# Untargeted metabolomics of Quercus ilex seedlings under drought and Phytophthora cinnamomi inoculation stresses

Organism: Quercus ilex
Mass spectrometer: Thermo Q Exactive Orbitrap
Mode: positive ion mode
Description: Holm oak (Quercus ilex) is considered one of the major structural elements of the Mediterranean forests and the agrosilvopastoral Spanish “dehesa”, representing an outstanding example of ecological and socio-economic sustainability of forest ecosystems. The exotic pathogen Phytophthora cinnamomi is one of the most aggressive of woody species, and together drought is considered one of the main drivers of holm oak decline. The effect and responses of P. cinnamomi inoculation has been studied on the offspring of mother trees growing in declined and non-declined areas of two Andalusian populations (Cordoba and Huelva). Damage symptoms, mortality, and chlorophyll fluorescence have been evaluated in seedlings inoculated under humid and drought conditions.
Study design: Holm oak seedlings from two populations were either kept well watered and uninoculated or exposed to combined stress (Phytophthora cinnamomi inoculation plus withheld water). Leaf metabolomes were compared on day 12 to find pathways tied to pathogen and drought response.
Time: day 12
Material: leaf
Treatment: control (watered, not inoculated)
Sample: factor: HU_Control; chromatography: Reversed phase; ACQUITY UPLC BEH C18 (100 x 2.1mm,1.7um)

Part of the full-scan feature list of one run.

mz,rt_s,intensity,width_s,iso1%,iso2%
390.179,358,8.1e6,3,41,-
741.404,358,7.5e6,2,44,12
163.148,358,7.0e6,3,15,-
455.158,358,5.4e6,3,23,-
353.195,358,5.2e6,3,19,-
424.117,358,5.0e6,3,23,-
105.070,358,3.8e6,3,-,-
109.101,358,3.3e6,3,-,-
758.430,358,3.0e6,2,41,-
575.278,358,2.9e6,2,53,-
177.163,358,2.7e6,3,14,-
122.072,358,2.7e6,3,-,-
123.080,358,2.1e6,3,-,-
195.174,358,2.0e6,3,-,-
119.085,358,1.8e6,3,-,-
109.064,358,1.8e6,4,-,-
115.054,358,1.4e6,3,-,-
439.243,358,1.3e6,3,-,-
173.132,359,7.2e6,3,13,-
205.080,359,5.0e6,3,19,-
409.161,359,4.3e6,3,22,-
147.116,359,2.8e6,3,-,-
221.093,359,2.4e6,3,26,-
507.112,359,2.1e6,3,27,-
117.070,359,1.8e6,3,-,-
121.064,359,1.3e6,3,-,-
430.279,359,1.3e6,4,31,-
214.085,359,2.8e6,3,23,-
337.209,359,1.4e6,3,-,-
315.227,359,1.3e6,3,-,-
899.401,359,3.6e6,2,50,13
517.263,359,3.3e6,2,30,-
441.190,359,1.8e6,3,-,-
476.211,359,3.6e6,3,-,-
443.169,359,2.4e6,3,25,-
343.153,359,2.0e6,3,25,-
403.157,359,1.5e6,3,-,-
529.203,360,1.1e7,3,31,12
477.211,360,9.8e6,3,27,6
227.127,360,9.1e6,3,13,-
524.248,360,7.5e6,3,34,6
227.164,360,4.5e6,3,14,-
249.109,360,3.3e6,3,14,-
249.145,360,3.1e6,3,14,-
193.049,360,2.8e6,3,-,-
459.200,360,2.6e6,3,29,-
221.117,360,2.1e6,3,-,-
471.089,360,5.8e6,3,23,-
171.149,360,4.7e6,3,9,-
473.162,360,1.7e6,3,26,-
413.178,360,1.6e6,3,-,-
511.177,360,7.4e6,3,26,4
287.054,360,4.9e6,3,16,-
345.169,360,2.3e6,5,26,-
83.085,361,1.4e6,63,-,-
558.253,361,6.8e6,3,27,6
211.096,361,6.3e6,3,11,-
607.235,361,2.2e6,3,37,-
615.133,361,2.0e6,3,36,-
435.222,361,1.5e6,5,-,-
131.049,361,8.3e6,3,9,-
377.159,361,7.1e6,3,22,-
325.127,361,6.6e6,3,15,-
517.224,361,5.8e6,4,24,-
523.216,361,3.2e6,3,26,-
167.070,361,3.1e6,3,9,-
327.158,361,2.4e6,3,23,-
487.195,361,2.3e6,3,30,-
505.206,361,2.0e6,2,22,-
103.054,361,1.5e6,3,-,-
340.259,362,3.6e6,3,42,-
503.248,362,1.8e6,3,22,-
527.136,362,2.4e6,3,24,-
525.230,362,2.1e6,5,28,-
575.172,362,1.8e6,3,33,-
145.086,362,1.4e6,5,-,-
416.797,363,1.1e7,3,46,-
810.605,363,2.8e6,3,-,-
585.123,363,2.3e6,3,30,-
335.133,363,1.5e6,7,-,-
417.211,363,1.3e6,4,22,-
211.169,363,5.5e6,3,14,-
193.158,363,1.7e6,3,-,-
251.161,363,2.6e6,3,14,-
279.159,363,2.1e6,3,15,-
343.172,363,1.3e6,3,-,-
539.269,364,5.2e6,3,25,-
406.243,364,3.8e6,3,22,-
556.295,364,2.3e6,3,27,-
531.240,364,1.8e6,5,24,-
289.112,364,1.6e6,3,32,-
709.266,364,1.4e6,3,34,-
427.193,364,2.3e6,4,21,-
461.143,364,1.4e6,3,27,-
501.099,365,9.7e6,3,25,5
317.065,365,4.9e6,3,15,-
347.075,365,2.7e6,3,16,-
361.164,365,2.7e6,3,22,-
179.143,365,1.8e6,4,-,-
509.128,365,1.1e7,3,24,5
331.153,365,6.4e6,3,22,-
531.110,365,4.0e6,3,26,-
579.203,365,3.7e6,2,28,-
417.281,365,2.9e6,5,22,-
383.146,365,2.7e6,3,21,-
419.096,365,2.4e6,3,19,-
333.190,365,2.3e6,3,15,-
409.146,365,2.2e6,3,20,-
485.198,365,1.6e6,3,23,65
378.248,365,1.5e6,3,18,-
134.996,365,5.8e6,34,-,-
171.138,365,2.5e6,4,11,-
225.148,366,3.0e6,6,15,-
609.230,366,1.3e6,3,36,-
137.132,367,7.1e6,3,10,-
249.112,367,6.7e6,3,16,-
129.054,367,2.7e6,1,-,-
589.224,367,2.3e6,3,29,-
579.220,367,2.0e6,3,36,-
419.188,367,1.6e6,3,19,-
553.188,367,1.3e6,3,25,-
401.286,367,3.8e6,3,21,-
95.085,367,2.6e6,5,-,-
461.198,367,1.6e6,3,-,-
153.127,367,9.9e6,5,12,-
789.186,367,1.6e6,3,38,-
170.154,367,1.4e6,3,-,-
191.104,367,2.4e6,4,11,-
172.978,367,1.7e6,19,-,-
581.235,368,4.2e6,3,37,11
416.263,368,3.9e6,2,25,-
151.111,368,3.7e6,3,12,-
763.386,368,2.8e6,2,46,-
409.161,368,1.6e6,3,-,-
575.266,368,1.5e6,4,24,-
93.070,368,1.5e6,5,-,-
205.080,368,1.4e6,3,-,-
221.093,368,1.4e6,3,-,-
149.132,368,1.4e6,3,-,-
133.101,368,4.8e6,5,9,-
137.096,368,3.6e6,5,11,-
469.185,368,3.9e6,3,26,-
529.389,368,1.5e6,3,57,-
169.122,369,3.5e6,3,10,-
607.235,369,1.4e6,3,-,-
105.070,369,4.4e6,3,-,-
202.143,369,3.1e6,3,12,-
413.214,369,2.4e6,3,22,-
230.175,369,2.3e6,3,16,-
81.070,369,2.2e6,3,-,-
109.065,369,1.8e6,4,-,-
429.209,369,1.3e6,6,23,-
269.069,370,1.2e7,3,12,-
185.117,370,3.1e6,3,14,-
531.219,370,2.7e6,3,30,-
229.081,370,2.4e6,3,-,-
369.226,370,1.8e6,3,20,-
495.183,370,1.6e6,3,24,-
526.264,370,1.3e6,3,29,-
125.059,370,7.9e6,3,7,-
535.177,370,3.4e6,3,26,-
595.235,370,2.9e6,3,28,-
593.219,370,2.6e6,3,32,25
407.172,370,1.8e6,2,24,-
335.133,370,1.6e6,3,-,-
119.085,370,1.4e6,4,-,-
221.153,370,4.9e6,3,17,-
525.157,370,4.7e6,3,25,-
261.146,370,3.6e6,3,16,-
367.161,370,1.8e6,3,17,-
345.154,370,1.6e6,4,20,-
145.086,370,1.3e6,3,-,-
829.287,371,2.0e6,3,42,-
657.250,371,4.0e6,3,40,9
209.080,371,8.9e6,5,13,-
623.230,371,2.1e6,3,26,-
545.256,371,1.8e6,3,27,-
447.183,372,2.7e6,3,20,-
183.138,372,1.5e6,3,-,-
339.141,372,1.3e6,3,-,-
489.230,372,1.3e6,3,-,-
107.085,372,9.3e6,8,-,-
181.086,372,5.6e6,3,11,-
216.123,372,4.5e6,3,10,-
213.112,372,4.1e6,3,12,-
265.140,372,4.0e6,3,16,-
195.101,372,3.5e6,3,13,-
135.080,372,3.2e6,3,11,-
227.127,372,3.2e6,3,14,-
329.159,372,1.8e6,10,17,-
560.269,372,1.3e6,3,-,-
153.091,372,1.3e6,4,-,-
473.198,372,1.9e6,3,20,45
283.048,372,1.5e6,3,-,-
577.224,372,1.3e6,3,33,-
199.096,373,1.5e6,4,-,-
579.203,373,1.5e6,3,31,-
399.271,373,6.7e6,4,22,-
225.148,373,5.0e6,5,15,-
211.093,373,4.5e6,3,8,-
699.282,373,1.9e6,3,35,-
325.128,374,2.6e6,3,21,-
217.143,374,1.9e6,3,-,-
463.324,374,6.5e6,3,25,-
131.049,374,4.3e6,3,10,-
441.343,374,4.0e6,3,27,-
377.159,374,2.7e6,3,22,-
165.091,374,2.7e6,3,14,-
558.253,374,1.7e6,3,28,-
523.216,374,1.6e6,3,24,-
461.162,374,1.5e6,3,23,-
461.198,374,3.1e6,3,22,-
453.172,374,1.6e6,4,-,-
109.101,375,5.7e6,3,10,-
171.138,375,3.6e6,3,11,-
247.130,375,3.1e6,4,15,-
505.204,375,2.0e6,3,29,-
207.138,375,1.1e7,3,15,-
165.127,375,8.8e6,3,12,-
404.227,375,3.4e6,3,23,-
373.221,375,2.8e6,3,19,-
378.248,375,2.5e6,3,15,-
395.203,375,2.1e6,3,17,-
189.127,375,1.8e6,3,-,-
477.211,375,1.8e6,3,28,-
517.225,375,1.7e6,5,-,-
333.190,375,4.3e6,3,17,-
350.217,375,3.4e6,3,18,-
449.107,375,2.3e6,3,24,-
465.232,375,2.3e6,3,21,-
507.222,375,1.3e6,4,28,-
473.339,376,7.3e6,2,68,-
378.236,376,6.6e6,2,19,-
356.254,376,3.6e6,3,18,-
567.204,376,2.0e6,2,29,-
191.104,376,1.3e6,3,-,-
223.132,376,1.3e6,3,-,-
462.348,376,1.1e7,3,55,-
407.791,376,1.9e6,3,54,-
769.266,376,1.6e6,3,34,-
216.195,376,1.9e6,3,-,-
77.941,376,1.9e6,1,-,-
396.801,377,6.9e6,3,48,-
93.070,377,3.2e6,2,-,-
269.069,377,2.1e6,3,-,-
75.499,377,1.9e6,1,-,-
139.111,377,3.4e6,4,-,-
109.065,377,1.9e6,4,-,-
181.122,377,1.0e7,6,13,-
123.116,377,9.3e6,3,12,-
255.090,377,5.5e6,4,15,-
170.154,377,2.3e6,3,-,-
75.610,377,2.1e6,3,-,-
367.719,377,1.3e6,3,-,-
696.537,378,6.0e6,4,47,-
368.218,378,5.5e6,3,-,-
717.466,378,2.5e6,3,37,-
75.611,378,2.3e6,1,-,-
75.500,378,7.7e6,2,-,-
366.714,378,6.6e6,3,67,-
77.943,378,6.2e6,4,-,-
75.499,378,6.1e6,3,-,-
77.941,378,5.3e6,4,-,-
382.728,378,4.8e6,3,41,-
724.568,378,3.8e6,4,50,16
698.484,378,3.3e6,3,78,-
85.064,378,2.6e6,3,-,-
114.091,378,2.3e6,3,-,-
78.054,378,1.9e6,3,-,-
78.053,378,1.8e6,4,-,-
371.215,378,1.5e6,2,43,-
331.254,378,2.3e6,2,44,-
369.216,378,1.6e6,3,-,-
401.159,379,9.0e6,3,23,-
419.169,379,4.5e6,3,31,-
137.132,379,2.2e6,4,-,-
368.720,379,2.0e6,3,-,-
289.164,379,1.0e7,3,15,-
441.151,379,4.2e6,3,26,-
253.143,379,3.9e6,3,-,-
265.107,379,3.0e6,3,23,-
271.153,379,2.3e6,3,20,-
311.146,379,8.3e6,3,17,-
357.187,379,2.6e6,3,21,-
306.191,379,1.7e6,2,-,-
207.065,379,3.3e6,6,14,-
97.065,380,1.5e6,3,-,-
491.117,380,8.9e6,3,26,4
287.054,380,2.7e6,3,-,-
191.143,380,5.6e6,3,15,-
371.206,380,2.0e6,4,-,-
513.099,381,3.2e6,3,25,-
129.054,381,2.4e6,6,-,-
393.187,381,1.4e6,5,19,-
669.272,381,3.6e6,3,32,8
415.195,381,1.5e6,11,28,-
447.183,381,5.0e6,3,18,-
565.224,381,4.1e6,3,27,-
371.148,381,1.7e6,9,24,-
433.206,381,1.6e6,7,-,-
193.158,381,1.4e6,5,-,-
657.250,381,1.3e6,3,34,-
413.214,382,4.4e6,3,22,-
511.178,382,2.2e6,3,26,-
339.251,382,1.6e6,3,37,-
389.159,382,3.8e6,4,24,-
471.219,382,2.8e6,3,24,-
731.503,382,1.9e6,3,42,-
323.257,382,6.1e6,3,20,-
595.235,382,4.0e6,3,29,-
377.289,382,1.9e6,4,23,-
305.247,382,1.3e6,3,21,-
625.245,382,1.3e6,4,35,-
515.245,382,1.3e6,3,29,-
211.169,383,6.8e6,3,14,-
609.229,383,2.1e6,3,34,-
504.207,383,1.5e6,3,26,-
251.161,383,6.9e6,3,14,-
509.162,383,5.4e6,3,24,-
487.214,383,3.4e6,5,23,-
427.193,383,2.4e6,5,19,-
274.237,383,1.3e6,3,-,-
511.141,383,5.2e6,3,24,5
335.133,383,4.3e6,4,15,-
191.091,383,2.3e6,3,-,-
349.149,383,2.2e6,4,16,-
507.146,383,1.9e6,3,26,-
267.156,383,1.7e6,3,16,-
145.086,384,4.2e6,3,8,-
506.186,384,2.2e6,3,-,-
357.188,384,2.3e6,3,20,-
211.130,384,2.0e6,3,-,-
521.198,384,3.0e6,3,25,-
639.240,384,2.9e6,3,36,-
247.130,385,2.6e6,6,-,-
597.213,385,2.0e6,3,33,-
523.178,385,1.8e6,3,25,-
247.094,385,7.4e6,3,14,-
225.148,385,3.1e6,6,15,-
195.135,385,2.7e6,3,11,-
129.054,385,2.4e6,2,-,-
274.106,385,1.6e6,3,26,-
526.285,385,1.5e6,3,28,-
229.085,385,8.7e6,3,15,-
137.132,385,7.3e6,3,10,-
509.258,385,4.2e6,3,24,-
155.143,385,4.0e6,3,11,-
351.225,385,3.8e6,3,18,-
329.243,385,3.1e6,3,17,-
415.172,385,1.8e6,3,24,-
107.085,386,5.4e6,4,9,-
149.096,386,4.2e6,3,11,-
93.070,386,3.7e6,3,-,-
139.111,386,2.4e6,4,11,-
255.090,386,1.5e6,3,-,-
121.101,386,8.7e6,3,10,-
269.069,386,3.4e6,3,13,-
185.117,386,3.3e6,3,10,-
111.080,386,2.1e6,3,-,-
502.227,386,2.0e6,3,25,-
611.138,387,1.8e6,3,34,-
599.138,387,1.3e6,3,38,-
371.206,387,2.1e6,3,23,-
529.881,387,7.8e6,3,62,-
518.890,387,6.2e6,3,58,-
491.117,387,4.5e6,3,25,-
609.229,387,4.0e6,3,35,9
513.099,387,3.3e6,3,25,-
359.148,387,2.9e6,3,20,-
406.243,387,2.1e6,3,21,-
361.164,387,1.8e6,3,25,-
417.154,387,1.3e6,8,26,-
227.164,387,4.1e6,4,15,-
240.156,387,1.8e6,3,-,-
272.221,387,1.3e6,3,-,-
249.146,388,1.2e7,4,14,-
537.193,388,6.5e6,3,27,6
521.162,388,1.9e6,4,29,-
503.245,388,1.7e6,4,26,-
569.128,388,1.3e6,3,40,-
453.343,388,5.1e6,3,53,-
464.333,388,3.2e6,3,54,-
371.167,388,1.3e6,5,-,-
183.101,388,2.0e6,3,-,-
137.096,388,1.5e6,4,-,-
223.094,389,7.1e6,3,10,-
165.091,389,6.3e6,3,11,-
155.106,389,2.2e6,3,-,-
575.209,389,1.6e6,3,30,-
388.232,389,2.1e6,3,21,-
287.125,389,2.1e6,3,-,-
575.266,389,1.7e6,4,29,-
567.240,389,1.4e6,3,26,-
413.214,389,1.3e6,3,22,-
247.132,389,1.8e6,3,-,-
191.143,390,9.8e6,4,13,-
267.120,390,4.4e6,3,12,-
227.127,390,2.7e6,3,11,-
177.163,390,1.4e6,3,-,-
397.219,390,1.3e6,3,24,-
